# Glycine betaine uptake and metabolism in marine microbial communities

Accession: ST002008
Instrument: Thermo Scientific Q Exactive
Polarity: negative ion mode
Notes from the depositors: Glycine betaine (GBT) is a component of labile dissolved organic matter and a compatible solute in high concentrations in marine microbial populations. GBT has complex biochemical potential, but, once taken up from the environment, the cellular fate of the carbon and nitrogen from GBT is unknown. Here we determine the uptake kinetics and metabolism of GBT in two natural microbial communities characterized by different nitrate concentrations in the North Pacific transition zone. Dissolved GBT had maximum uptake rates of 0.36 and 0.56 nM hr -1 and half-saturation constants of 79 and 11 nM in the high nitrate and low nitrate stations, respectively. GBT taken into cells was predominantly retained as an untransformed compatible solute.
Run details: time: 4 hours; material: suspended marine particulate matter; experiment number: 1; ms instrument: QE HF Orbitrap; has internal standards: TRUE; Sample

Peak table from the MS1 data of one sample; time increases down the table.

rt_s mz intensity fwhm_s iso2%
1161 150.066 6.3e5 6 -
1161 105.045 6.3e5 9 -
1161 133.051 6.2e5 5 -
1161 90.009 5.9e5 4 -
1161 171.067 5.4e5 7 -
1161 175.062 4.9e5 7 -
1161 107.024 4.9e5 5 -
1161 159.067 4.7e5 9 -
1161 123.055 4.6e5 6 -
1161 124.051 3.8e5 8 -
1161 177.078 3.7e5 16 -
1161 162.067 3.7e5 8 -
1161 93.008 3.4e5 19 -
1161 144.056 3.3e5 7 -
1161 187.062 3.2e5 4 -
1161 146.072 3.2e5 6 -
1161 216.089 3.1e5 6 -
1161 116.024 2.7e5 10 -
1161 161.046 2.6e5 18 -
1161 160.051 2.5e5 19 -
1161 152.046 2.4e5 6 -
1161 201.078 1.9e5 12 -
1161 146.035 1.8e5 16 -
1161 127.050 1.7e5 9 -
1161 151.051 1.5e5 11 -
1161 171.138 1.4e5 19 -
1161 134.072 1.4e5 7 -
1161 225.089 1.1e5 5 -
1161 128.034 9.9e4 7 -
1162 138.019 1.1e5 19 -
1164 61.005 2.1e5 11 -
1165 88.003 1.7e5 50 -
1165 198.956 1.2e5 11 -
1166 206.952 1.9e5 101 -
1166 88.039 8.7e4 10 -
1167 280.906 1.9e5 79 -
1167 304.921 1.3e5 5 -
1167 105.935 1.2e5 16 -
1168 123.901 1.4e5 20 -
1168 199.170 8.5e4 7 -
1169 188.954 1.5e5 25 -
1170 256.947 1.6e5 24 -
1170 117.018 1.5e5 14 -
1172 256.911 1.6e5 9 -
1172 268.919 1.3e5 8 -
1173 165.077 1.3e5 10 -
1174 82.040 6.2e5 4 -
1174 150.066 5.6e5 9 -
1174 110.035 5.6e5 4 -
1174 124.051 4.7e5 4 -
1174 189.078 4.4e5 17 -
1174 96.008 2.5e5 3 -
1174 137.035 2.5e5 12 -
1174 72.992 2.2e5 8 -
1174 146.072 1.7e5 6 -
1174 112.998 1.2e5 20 -
1174 174.974 8.6e4 7 -
1176 265.910 1.9e5 8 -
1178 61.004 3.4e5 29 -
1178 72.008 1.3e5 24 -
1178 80.011 1.0e5 15 -
1179 60.870 5.1e5 9 -
1179 227.897 2.0e5 12 -
1179 165.019 1.5e5 33 -
1179 249.970 1.4e5 13 -
1179 94.029 1.1e5 6 -
1180 100.039 1.4e5 34 -
1180 192.972 8.9e4 11 -
1182 203.929 1.0e5 11 -
1182 110.043 8.7e4 7 -
1183 132.983 5.2e5 379 -
1183 66.009 4.0e5 7 -
1183 190.974 2.6e5 47 -
1183 249.423 1.1e5 13 -
1184 65.997 1.9e5 10 -
1184 96.056 1.8e5 7 -
1186 227.901 2.3e5 40 -
1186 164.046 1.6e5 10 -
1186 174.067 1.4e5 9 -
1186 89.023 1.1e5 9 -
1186 100.003 1.1e5 8 -
1187 61.027 2.5e5 21 -
1187 198.956 1.3e5 5 -
1187 188.954 1.3e5 23 -
1187 120.019 1.2e5 13 -
1187 183.067 1.0e5 9 -
1187 133.059 8.9e4 7 -
1187 61.037 1.7e5 6 -
1187 173.977 8.2e4 11 -
1188 123.019 1.3e5 9 -
1189 318.893 1.4e5 7 -
1190 256.911 1.9e5 13 -
1190 257.922 1.6e5 21 -
1192 214.934 1.1e5 14 -
1193 248.922 1.8e5 46 -
1193 101.035 1.5e5 39 -
1193 138.019 1.3e5 28 -
1193 108.039 1.3e5 17 -
1193 89.013 1.2e5 7 -
1193 222.915 1.0e5 7 -
1194 272.924 1.2e5 8 -
1195 107.037 1.1e5 7 -
1196 117.018 1.3e5 12 -
1197 213.073 1.8e5 8 -
1197 304.921 1.8e5 20 -
1198 265.910 1.8e5 25 -
1200 61.005 1.9e5 7 -
1200 256.947 1.6e5 15 -
1200 214.080 1.5e5 55 -
1200 178.062 1.2e5 11 -
1201 75.993 3.6e5 253 -
1201 112.998 1.1e5 8 -
1202 61.036 3.7e5 38 -
1202 60.979 2.8e5 9 -
1202 156.942 2.2e5 35 -
1202 171.139 1.4e5 14 -
1203 61.002 6.8e5 4 -
1203 238.949 4.2e5 32 -
1203 134.981 1.7e5 77 -
1204 227.896 2.1e5 21 -
1204 123.901 1.2e5 15 -
1205 272.925 1.4e5 4 -
1206 76.003 4.4e5 4 -
1206 108.056 1.6e5 9 -
1206 94.029 1.6e5 9 -
1206 161.082 1.5e5 5 -
1206 100.003 1.3e5 13 -
1206 127.050 1.3e5 29 -
1207 90.009 3.0e5 10 -
1207 100.039 1.8e5 7 -
1209 203.929 1.1e5 8 -
1210 60.973 1.4e5 10 -
1211 60.967 6.5e5 18 -
1213 76.990 4.1e5 201 -
1213 213.074 1.4e5 8 -
1214 152.046 6.9e5 4 -
1214 189.078 6.5e5 6 -
1214 137.035 6.4e5 4 -
1214 147.067 6.4e5 6 -
1214 177.078 6.3e5 6 -
1214 187.062 6.3e5 6 -
1214 67.029 6.3e5 8 -
1214 161.046 5.7e5 6 -
1214 94.004 5.7e5 5 -
1214 116.024 5.6e5 4 -
1214 76.987 5.4e5 11 -
1214 160.051 5.4e5 17 -
1214 186.078 5.4e5 13 -
1214 76.003 5.3e5 4 -
1214 69.008 5.1e5 9 -
1214 113.035 5.0e5 5 -
1214 114.019 4.9e5 4 -
1214 198.078 4.8e5 8 -
1214 190.073 4.8e5 8 -
1214 166.062 4.6e5 4 -
1214 164.046 4.5e5 6 -
1214 173.046 4.4e5 5 -
1214 140.046 4.4e5 5 -
1214 84.019 4.2e5 7 -
1214 202.073 4.1e5 15 -
1214 104.024 4.0e5 7 -
1214 172.062 4.0e5 9 -
1214 120.019 3.9e5 4 -
1214 96.008 3.9e5 13 -
1214 144.056 3.9e5 7 -
1214 119.024 3.9e5 13 -
1214 216.089 3.8e5 9 -
1214 138.030 3.7e5 4 -
1214 146.035 3.6e5 14 -
1214 123.019 3.6e5 7 -
1214 134.071 3.6e5 4 -
1214 146.071 3.5e5 17 -
1214 150.030 3.5e5 16 -
1214 94.029 3.4e5 9 -
1214 178.062 3.4e5 7 -
1214 160.062 3.2e5 4 -
1214 161.083 3.2e5 3 -
1214 137.046 3.2e5 5 -
1214 133.040 3.1e5 16 -
1214 193.073 3.1e5 6 -
1214 184.062 3.0e5 7 -
1214 139.050 3.0e5 21 -
1214 108.056 2.9e5 7 -
1214 165.077 2.9e5 11 -
1214 174.067 2.9e5 15 -
1214 179.057 2.9e5 13 -
1214 185.083 2.9e5 10 -
1214 205.073 2.9e5 10 -
1214 188.057 2.8e5 6 -
1214 173.083 2.7e5 15 -
1214 191.057 2.6e5 4 -
1214 96.056 2.4e5 7 -
1214 154.061 2.4e5 5 -
1214 117.019 2.3e5 13 -
1214 110.024 2.3e5 6 -
1214 135.030 2.2e5 12 -
1214 210.059 2.2e5 66 -
1214 98.035 2.1e5 10 -
1214 147.030 2.1e5 10 -
1214 191.093 2.1e5 24 -
1214 228.089 2.1e5 28 -
1214 101.034 2.0e5 30 -
1214 174.078 2.0e5 15 -
1214 203.094 1.9e5 12 -
1214 158.047 1.8e5 17 -
1214 128.034 1.7e5 12 -
1214 183.067 1.4e5 7 -
1215 119.060 1.8e5 12 -
1215 156.056 1.6e5 7 -
1216 61.027 2.6e5 9 -
1216 60.957 2.3e5 9 -
1216 61.005 1.9e5 15 -
1216 304.921 1.9e5 6 -
1216 88.003 1.9e5 18 -
1216 114.935 1.2e5 8 -
1217 256.947 1.9e5 6 -
1218 322.918 1.3e5 6 -
1219 89.013 1.4e5 8 -
1220 61.027 2.7e5 16 -
1220 61.005 1.9e5 7 -
1222 61.017 5.9e5 12 -
1222 60.967 4.6e5 33 -
1224 203.929 1.2e5 9 -
1225 60.978 2.7e5 19 -
1225 114.935 1.7e5 6 -
1226 151.062 7.7e4 6 -
1227 222.915 1.2e5 7 -
1227 198.956 9.7e4 4 -
1228 112.998 1.1e5 8 -
1228 102.055 9.7e4 16 -
1229 272.925 1.1e5 14 -
1230 60.980 3.9e5 5 -
1230 227.898 2.3e5 39 -
1230 139.050 2.1e5 12 -
1230 127.050 1.9e5 13 -
1230 165.078 1.6e5 21 -
1230 173.977 1.1e5 8 -
1232 112.039 1.5e5 16 -
1232 157.012 1.2e5 9 -
1232 154.061 1.2e5 12 -
1232 166.053 8.6e4 9 -
1233 76.003 3.5e5 8 -
1233 191.057 2.3e5 27 -
1233 96.056 2.3e5 44 -
1233 179.057 2.2e5 12 -
1233 67.029 2.2e5 14 -
1233 184.062 2.0e5 60 -
1233 94.004 1.9e5 17 -
1233 98.035 1.9e5 11 -
1233 228.089 1.5e5 14 -
1233 147.030 1.3e5 13 -
1233 161.083 1.3e5 12 -
1233 158.046 1.3e5 12 -
1233 160.062 1.2e5 11 -
1233 168.077 1.1e5 8 -
1233 177.041 9.1e4 9 -
1234 61.037 2.2e5 8 -
1235 61.004 2.1e5 17 -
1236 138.030 2.4e5 7 -
1236 150.030 2.3e5 15 -
1236 104.024 1.7e5 8 -
1236 135.030 1.7e5 15 -
1236 100.003 1.6e5 34 -
1236 61.010 1.6e5 6 -
1236 129.030 1.3e5 22 -
1237 277.918 1.5e5 14 -
1237 128.034 1.4e5 9 -
1237 138.019 1.3e5 27 -
1237 119.060 9.4e4 10 -
1238 172.976 3.4e5 41 -
1239 227.901 1.7e5 9 -
1239 213.074 1.5e5 14 -
1240 236.915 1.1e5 8 -
1240 274.909 1.1e5 5 -
1240 164.082 1.4e5 13 -
1243 248.922 1.7e5 36 -
1243 265.910 1.5e5 16 -
1243 72.992 1.4e5 8 -
1243 137.046 1.3e5 9 -
1243 105.935 1.2e5 8 -
1244 206.952 1.2e5 16 -
1245 322.919 1.2e5 23 -
1246 239.923 1.3e5 13 -
1246 133.984 1.3e5 10 -
1247 205.159 1.8e5 9 -
1247 205.073 1.4e5 25 -
1247 85.028 1.3e5 7 -
1248 61.010 1.5e5 8 -
1249 222.915 1.4e5 16 -
1249 174.974 1.0e5 10 -
1250 61.027 3.0e5 36 -
1251 272.925 1.5e5 14 -
1251 101.034 1.3e5 18 -
1252 108.019 5.7e5 4 -
1252 162.067 5.3e5 4 -
1252 121.040 5.2e5 4 -
1252 93.008 4.3e5 5 -
1252 65.997 4.0e5 8 -
1252 90.009 4.0e5 8 -
1252 111.019 4.0e5 4 -
1252 187.062 3.8e5 7 -
1252 67.029 3.6e5 5 -
1252 164.046 3.6e5 4 -
1252 76.987 3.5e5 7 -
1252 152.046 3.4e5 3 -
1252 84.019 2.8e5 7 -
1252 179.057 2.2e5 4 -
1252 185.083 1.8e5 12 -
1252 92.032 1.4e5 9 -
1252 73.016 1.3e5 5 -
1253 178.062 1.8e5 7 -
1253 171.138 1.4e5 43 -
1254 61.036 3.5e5 58 -
1255 88.039 1.5e5 8 -
1255 135.944 1.2e5 8 -
1256 280.906 1.2e5 8 -
1256 123.901 1.1e5 5 -
1258 133.984 1.4e5 7 -
1260 60.869 5.9e5 8 -
1261 152.046 3.4e5 9 -
1261 135.030 2.2e5 9 -
1261 138.030 1.9e5 8 -
1261 120.019 1.7e5 19 -
1261 88.003 1.6e5 44 -
1261 108.039 1.5e5 7 -
1261 134.071 1.2e5 10 -
1261 146.054 1.2e5 9 -
1261 198.956 1.1e5 8 -
1261 112.998 1.0e5 6 -
1261 129.030 9.0e4 11 -
1262 61.005 2.4e5 41 -
1262 310.904 1.3e5 11 -
1262 89.023 1.3e5 19 -
1262 89.013 1.2e5 11 -
1263 205.073 1.8e5 18 -
1263 203.094 1.8e5 13 -
1263 108.056 1.8e5 9 -
1263 188.057 1.7e5 7 -
1263 191.057 1.3e5 9 -
1263 193.072 1.3e5 10 -
1263 94.004 1.2e5 8 -
1263 188.954 1.2e5 18 -
1264 200.094 1.1e5 9 -
1264 289.898 1.0e5 6 -
1264 135.944 1.0e5 17 -
1265 84.019 1.5e5 9 -
1266 61.027 3.1e5 29 -
1266 179.057 2.0e5 13 -
1267 123.901 1.5e5 9 -
1268 256.947 9.4e4 9 -
1270 63.999 1.5e5 9 -
1272 69.008 3.2e5 9 -
1272 72.992 1.6e5 14 -
1272 151.050 1.3e5 7 -
1272 100.003 1.3e5 15 -
1275 216.089 2.1e5 8 -
1275 171.138 1.6e5 20 -
1275 225.089 1.2e5 8 -
1276 210.078 1.7e5 12 -
1276 174.067 1.5e5 27 -
1276 108.039 1.5e5 10 -
1276 228.089 1.2e5 15 -
1277 89.023 1.4e5 8 -
1277 265.910 1.6e5 24 -
1277 222.915 1.0e5 10 -
1278 180.958 4.5e5 55 -
1278 256.911 2.0e5 35 -
1278 268.919 1.9e5 18 -
1278 257.922 8.9e4 7 -
1280 60.957 3.2e5 12 -
1280 227.896 2.1e5 23 -
1280 166.957 1.2e5 9 -
1281 61.027 2.8e5 15 -
1281 76.003 2.3e5 14 -
1281 247.912 1.9e5 7 -
1281 110.024 1.1e5 7 -
1282 248.922 2.4e5 29 -
1282 280.906 1.5e5 7 -
1282 133.059 1.3e5 5 -
1283 187.062 3.4e5 6 -
1283 165.077 1.8e5 13 -
1283 160.062 1.6e5 6 -
1283 191.094 1.4e5 23 -
1283 159.030 9.9e4 10 -
1283 153.030 9.4e4 7 -
1283 135.944 9.4e4 7 -
1284 202.073 3.7e5 7 -
1284 161.046 3.4e5 7 -
1284 60.957 2.4e5 11 -
1284 138.030 2.1e5 8 -
1284 98.035 1.6e5 8 -
1284 115.014 1.4e5 5 -
1284 156.056 1.3e5 9 -
1284 120.019 1.2e5 5 -
1284 292.906 1.1e5 9 -
1286 105.935 1.2e5 7 -
1287 286.923 1.2e5 11 -
1288 61.005 2.9e5 24 -
1288 61.003 2.6e5 9 -
1289 162.959 2.4e5 11 -
1289 228.932 2.1e5 10 -
1289 312.902 1.9e5 10 -
1289 239.923 1.8e5 13 -
1289 214.081 1.8e5 10 -
1290 112.985 3.2e5 13 -
1290 246.930 3.1e5 24 -
1290 61.999 1.5e5 6 -
